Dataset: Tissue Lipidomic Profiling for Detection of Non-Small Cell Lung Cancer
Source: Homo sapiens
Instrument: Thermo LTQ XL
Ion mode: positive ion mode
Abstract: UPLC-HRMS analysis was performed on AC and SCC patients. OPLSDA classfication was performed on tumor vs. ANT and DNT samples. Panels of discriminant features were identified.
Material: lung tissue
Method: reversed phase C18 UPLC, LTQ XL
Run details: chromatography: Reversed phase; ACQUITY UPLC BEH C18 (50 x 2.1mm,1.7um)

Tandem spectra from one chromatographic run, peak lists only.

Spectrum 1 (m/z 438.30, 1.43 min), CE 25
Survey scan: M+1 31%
(154.1056,3)
(197.1685,5)
(199.0998,5)
(204.0749,2)
(266.2845,6)
(267.9943,2)
(270.2179,2)
(283.7361,3)
(284.2952,35)
(364.2576,2)
(399.4851,2)
(420.2873,100)
(435.3738,2)

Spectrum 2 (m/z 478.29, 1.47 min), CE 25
(147.8806,39)
(196.9238,26)
(197.1663,83)
(199.1058,49)
(199.1273,29)
(202.0024,28)
(209.8105,30)
(218.7743,28)
(228.1374,30)
(248.8479,27)
(283.7357,100)
(308.7953,27)
(323.7470,26)
(342.3083,47)
(364.2204,36)
(407.1568,31)
(413.1007,27)
(419.2555,48)
(435.1154,28)
(442.8714,32)
(469.3964,30)

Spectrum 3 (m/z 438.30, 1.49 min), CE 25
(111.0288,3)
(123.9278,3)
(154.1427,3)
(176.1409,3)
(197.1691,9)
(199.1001,6)
(266.2836,5)
(283.7369,9)
(284.2952,30)
(420.2872,100)

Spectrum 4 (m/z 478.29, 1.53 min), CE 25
(159.8771,31)
(161.0938,35)
(197.1732,100)
(199.1015,55)
(199.2001,33)
(209.1303,33)
(214.9003,29)
(240.0587,31)
(252.8820,31)
(279.7189,32)
(283.7355,61)
(287.8616,31)
(336.0212,32)
(341.0061,35)
(419.2591,45)
(444.6612,31)

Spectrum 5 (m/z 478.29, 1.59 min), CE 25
(123.0323,31)
(197.1758,100)
(199.0496,30)
(199.1026,64)
(282.0791,29)
(283.7357,72)
(305.1694,26)
(390.7044,27)
(419.2568,47)
(424.4810,34)
(429.9286,27)
(442.6806,37)

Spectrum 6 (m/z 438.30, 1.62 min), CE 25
(135.8670,14)
(197.1754,35)
(199.1024,15)
(209.8744,11)
(273.9980,10)
(283.7354,23)
(284.2955,38)
(396.4570,10)
(420.2875,100)

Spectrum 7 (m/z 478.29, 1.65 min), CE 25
(124.0991,12)
(135.0571,12)
(168.2150,12)
(197.1750,43)
(197.2542,15)
(199.1039,26)
(206.9348,13)
(209.8938,14)
(210.8967,13)
(220.8881,11)
(251.9574,10)
(264.8333,12)
(283.3416,11)
(283.7361,38)
(375.0087,10)
(419.2550,100)
(459.2543,13)
(470.8135,12)

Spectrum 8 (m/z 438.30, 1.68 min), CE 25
(121.8338,17)
(128.8497,14)
(133.9148,15)
(140.1501,16)
(146.8632,15)
(159.8986,20)
(163.9973,16)
(197.1771,47)
(199.1022,41)
(226.0485,16)
(252.8940,16)
(273.1015,16)
(283.7350,51)
(284.2917,16)
(307.7404,16)
(330.0912,19)
(336.6939,15)
(391.3480,18)
(420.2875,100)

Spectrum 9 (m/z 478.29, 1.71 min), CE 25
(180.8434,8)
(197.1786,29)
(199.0999,20)
(205.1934,10)
(214.7860,9)
(250.7480,11)
(257.8319,9)
(258.8966,10)
(262.9867,9)
(283.7355,18)
(333.0026,10)
(419.2556,100)
(442.6902,10)
(457.7487,10)

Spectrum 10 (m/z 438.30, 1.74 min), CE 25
(110.8472,20)
(127.9896,22)
(171.0791,26)
(180.8123,25)
(197.1697,78)
(199.1022,49)
(206.7922,22)
(261.7971,23)
(264.1038,25)
(265.7265,21)
(283.7361,46)
(284.2954,39)
(287.9460,21)
(371.8956,22)
(386.8472,24)
(413.3218,24)
(420.2872,100)

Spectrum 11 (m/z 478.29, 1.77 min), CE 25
(121.1570,6)
(124.1531,6)
(148.8294,7)
(159.8071,6)
(159.9782,6)
(197.1675,18)
(199.1024,11)
(241.8442,7)
(253.8032,6)
(282.2979,7)
(283.7372,14)
(336.0865,7)
(396.0116,6)
(419.2554,100)
(444.9649,7)
(446.8688,6)

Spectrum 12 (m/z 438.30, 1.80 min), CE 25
(131.9013,23)
(138.0938,23)
(142.8186,26)
(196.8475,21)
(197.1697,85)
(199.1005,53)
(203.0296,30)
(212.2118,25)
(225.2741,23)
(239.0642,24)
(283.7353,69)
(291.3423,24)
(320.2489,28)
(402.7694,22)
(417.9514,22)
(420.2878,100)

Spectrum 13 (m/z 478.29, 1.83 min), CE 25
(197.1651,14)
(198.0342,5)
(199.1001,13)
(216.2313,5)
(258.1077,6)
(274.1027,6)
(276.2013,5)
(283.7371,12)
(283.9168,5)
(367.3819,5)
(419.2555,100)

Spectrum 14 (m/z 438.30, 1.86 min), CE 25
(126.9517,24)
(143.0160,22)
(144.9565,25)
(167.9844,22)
(169.0726,24)
(172.1297,29)
(179.1259,25)
(184.8596,25)
(197.1721,72)
(199.1024,66)
(220.1159,26)
(277.8989,28)
(283.7365,51)
(289.1590,25)
(290.1403,31)
(311.0368,25)
(338.2027,24)
(351.8343,24)
(364.9887,24)
(382.9554,24)
(398.1440,26)
(420.2896,100)

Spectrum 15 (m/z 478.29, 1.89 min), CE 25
(127.8799,4)
(192.0906,5)
(197.0983,5)
(197.1759,15)
(199.1006,11)
(257.9296,5)
(283.1222,4)
(283.7363,7)
(308.1442,5)
(419.2559,100)
(429.7317,4)
(436.7645,5)

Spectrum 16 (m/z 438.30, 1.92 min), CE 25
(165.1005,22)
(182.0610,20)
(197.1750,68)
(199.0992,48)
(202.7708,19)
(266.0860,17)
(273.8656,21)
(275.0034,21)
(279.7210,19)
(283.7349,56)
(284.2948,27)
(326.2910,18)
(381.3846,19)
(414.8389,18)
(420.2872,100)

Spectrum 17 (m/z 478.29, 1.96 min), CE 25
(137.0207,5)
(158.2066,4)
(170.9613,4)
(197.1737,17)
(199.1031,13)
(237.1288,5)
(274.8977,5)
(277.7924,5)
(283.7351,13)
(292.1622,4)
(334.2189,5)
(338.3293,5)
(339.0215,5)
(355.0855,5)
(419.2555,100)
(430.3527,5)

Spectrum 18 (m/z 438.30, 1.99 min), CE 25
(118.8612,13)
(130.0881,17)
(147.0254,13)
(165.9057,19)
(172.8425,19)
(175.9216,14)
(185.0947,14)
(194.2433,15)
(197.1721,47)
(199.0990,29)
(202.8288,16)
(222.7753,15)
(223.1050,15)
(283.7361,28)
(284.2956,32)
(328.0074,15)
(329.8070,16)
(336.6762,15)
(342.4109,21)
(369.8151,15)
(385.6935,16)
(420.2871,100)
(435.2085,16)

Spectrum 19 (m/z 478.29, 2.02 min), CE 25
(123.0735,6)
(125.9805,5)
(194.0694,5)
(197.1699,13)
(199.1060,9)
(215.9252,5)
(219.2471,5)
(267.9159,5)
(271.2350,5)
(283.3208,5)
(283.7365,17)
(286.2277,5)
(382.1859,6)
(419.2561,100)
(426.7051,5)
(454.6868,5)
(462.4420,5)
(470.7895,5)

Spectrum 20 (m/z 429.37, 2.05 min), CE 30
(177.8663,27)
(197.0931,28)
(197.1720,73)
(199.1050,54)
(263.1482,31)
(267.2379,27)
(279.2805,25)
(284.1956,27)
(299.9470,25)
(341.0177,100)
(351.7639,31)
(381.9767,24)
(401.0249,26)
(412.2801,29)
(416.7211,36)
(424.4596,27)

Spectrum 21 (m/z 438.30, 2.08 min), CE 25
(117.1142,11)
(143.9699,11)
(197.1699,34)
(199.1013,21)
(229.8804,11)
(231.9755,11)
(275.1675,11)
(282.8221,13)
(283.7346,26)
(284.2953,21)
(292.8855,11)
(303.1400,9)
(330.9621,12)
(340.3566,10)
(380.0637,10)
(389.4262,13)
(410.4468,11)
(420.2874,100)

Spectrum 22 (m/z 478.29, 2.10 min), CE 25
(124.9299,8)
(126.1373,8)
(140.9928,8)
(166.0599,10)
(170.9559,8)
(197.1672,23)
(199.1026,16)
(224.2802,9)
(229.2088,10)
(244.2893,8)
(279.2819,7)
(283.7354,12)
(419.2555,100)
(445.4962,9)

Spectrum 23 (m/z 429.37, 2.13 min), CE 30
(116.9602,31)
(126.1308,29)
(147.0290,25)
(166.8951,30)
(175.9010,28)
(193.9483,27)
(197.1648,96)
(199.1030,63)
(209.2059,27)
(283.7348,100)
(309.2943,29)
(309.8207,31)
(311.8542,26)
(331.1667,32)
(341.0177,73)
(360.3005,24)
(375.7619,26)
(423.3579,33)

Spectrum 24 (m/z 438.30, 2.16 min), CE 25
(120.9733,34)
(123.1270,28)
(138.1191,28)
(159.8468,23)
(197.1623,76)
(197.1756,28)
(199.1029,52)
(252.2110,29)
(283.7358,41)
(284.2947,33)
(302.1663,22)
(328.8076,26)
(338.0149,22)
(356.9984,24)
(420.2864,100)
(420.9213,24)
(432.9787,23)
(432.9989,24)

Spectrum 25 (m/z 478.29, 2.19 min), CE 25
(120.9149,12)
(129.9085,12)
(170.1081,13)
(197.1634,37)
(197.8060,11)
(199.1018,26)
(199.1227,10)
(209.1693,11)
(239.0270,12)
(268.9433,13)
(283.7360,20)
(295.1696,11)
(338.9615,11)
(339.8493,11)
(348.0071,14)
(351.7911,11)
(376.1143,11)
(376.2185,11)
(419.2558,100)
(441.9326,12)
(456.8484,12)
(462.5229,12)
(467.5555,14)

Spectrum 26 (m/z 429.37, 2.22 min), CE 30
(189.1503,31)
(197.1694,99)
(199.1065,45)
(239.8203,33)
(283.7358,100)
(358.3848,37)
(392.2404,29)
(404.4057,31)
(412.2888,72)
(414.8864,31)

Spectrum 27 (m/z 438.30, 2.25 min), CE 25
(123.9903,31)
(143.9439,29)
(149.8862,27)
(166.0898,27)
(197.1712,100)
(199.1021,58)
(206.8425,28)
(250.0339,28)
(255.7718,27)
(277.8845,27)
(279.2664,30)
(281.1483,26)
(283.7355,61)
(284.2961,41)
(290.8372,27)
(350.8047,29)
(420.2868,87)

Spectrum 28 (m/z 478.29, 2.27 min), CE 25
(146.0072,11)
(148.0951,11)
(158.9093,13)
(164.1712,11)
(167.0661,13)
(197.1721,35)
(199.0878,16)
(234.1852,12)
(277.7829,14)
(278.7953,12)
(283.7363,31)
(298.0157,14)
(419.2552,100)

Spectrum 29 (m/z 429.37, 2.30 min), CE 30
(107.9270,31)
(112.9454,27)
(117.0656,32)
(167.0517,29)
(197.1708,100)
(199.1044,66)
(241.1568,30)
(283.0880,38)
(283.7349,44)
(312.0366,29)
(338.3256,29)
(383.2723,73)
(411.2681,45)
(412.2876,53)

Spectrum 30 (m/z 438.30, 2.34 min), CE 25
(132.9508,39)
(171.0176,38)
(197.1701,93)
(199.1046,92)
(218.7890,38)
(257.8532,31)
(283.7356,100)
(383.2176,39)
(420.2878,69)

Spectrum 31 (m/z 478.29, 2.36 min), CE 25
(123.1534,18)
(144.1085,19)
(145.9828,20)
(153.0174,19)
(160.1603,20)
(167.8348,21)
(177.1069,21)
(193.8960,20)
(197.1706,60)
(197.2507,26)
(199.1021,36)
(223.9603,19)
(279.8963,20)
(280.8428,22)
(281.9590,20)
(283.7366,38)
(297.2074,23)
(324.9829,19)
(369.9236,22)
(373.8051,26)
(419.2556,100)
(428.3404,19)
(429.0408,23)
(444.6779,18)

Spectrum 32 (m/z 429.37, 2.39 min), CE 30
(149.1243,31)
(165.1454,31)
(185.9441,33)
(197.1711,100)
(199.0949,59)
(212.0079,31)
(218.9093,35)
(274.2187,31)
(283.7350,67)
(292.9490,31)
(316.8244,31)
(378.2704,34)
(380.7599,35)
(383.2738,43)
(412.2883,71)
(417.7471,31)

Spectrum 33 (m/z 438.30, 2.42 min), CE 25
(177.9571,25)
(197.1742,100)
(199.1037,82)
(226.8817,30)
(242.8268,32)
(276.0316,29)
(276.0939,28)
(276.2709,28)
(282.7516,30)
(283.7373,62)
(287.8346,39)
(290.7869,32)
(291.9696,26)
(332.9658,31)
(396.1260,33)
(406.4378,26)
(420.2884,33)

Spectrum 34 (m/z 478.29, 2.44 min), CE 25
(159.0065,14)
(187.9544,13)
(197.1721,40)
(199.0989,29)
(283.7358,45)
(297.7285,14)
(359.4437,12)
(419.2562,100)
(435.8784,15)

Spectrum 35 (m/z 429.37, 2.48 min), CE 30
(162.8003,33)
(169.9256,39)
(195.1614,39)
(197.1681,100)
(199.0997,71)
(253.9430,32)
(283.7351,81)
(366.9142,30)
(424.3172,33)

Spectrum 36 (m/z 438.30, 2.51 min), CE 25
(144.0562,31)
(146.9541,29)
(163.9873,30)
(164.1269,29)
(197.1680,100)
(199.1017,69)
(225.2074,30)
(231.9377,32)
(266.3159,26)
(279.0089,35)
(283.7365,85)
(311.1617,36)
(403.4558,28)
(406.9264,28)

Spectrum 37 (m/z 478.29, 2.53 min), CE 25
(125.8797,21)
(134.9157,28)
(159.8803,22)
(197.1678,52)
(199.1005,45)
(203.8595,23)
(218.7593,22)
(281.0110,21)
(283.7350,39)
(299.7359,26)
(374.3111,28)
(405.7500,21)
(419.2550,100)
(419.3612,23)

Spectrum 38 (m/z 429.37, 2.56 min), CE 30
(108.8429,28)
(134.8239,29)
(142.0062,36)
(147.0908,31)
(156.9138,33)
(164.0809,28)
(197.1682,100)
(199.0999,41)
(224.0273,28)
(226.0584,34)
(228.1961,28)
(273.0025,31)
(283.7343,68)
(336.1140,32)
(391.4096,32)

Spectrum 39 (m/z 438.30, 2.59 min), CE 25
(138.9206,33)
(142.0911,33)
(145.0882,29)
(146.0206,28)
(167.9639,48)
(171.8974,28)
(173.9818,33)
(197.1609,100)
(199.1032,80)
(283.7357,51)
(306.3576,31)
(359.6543,33)
(383.0297,29)
(402.0682,30)

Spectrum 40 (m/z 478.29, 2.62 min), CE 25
(120.1612,25)
(133.9292,30)
(147.8503,23)
(155.9156,23)
(197.1657,77)
(199.1009,53)
(209.1441,22)
(218.8665,24)
(223.8381,23)
(263.1518,23)
(283.2305,22)
(283.7356,50)
(286.0245,24)
(376.7318,23)
(419.2562,100)
(430.7096,23)
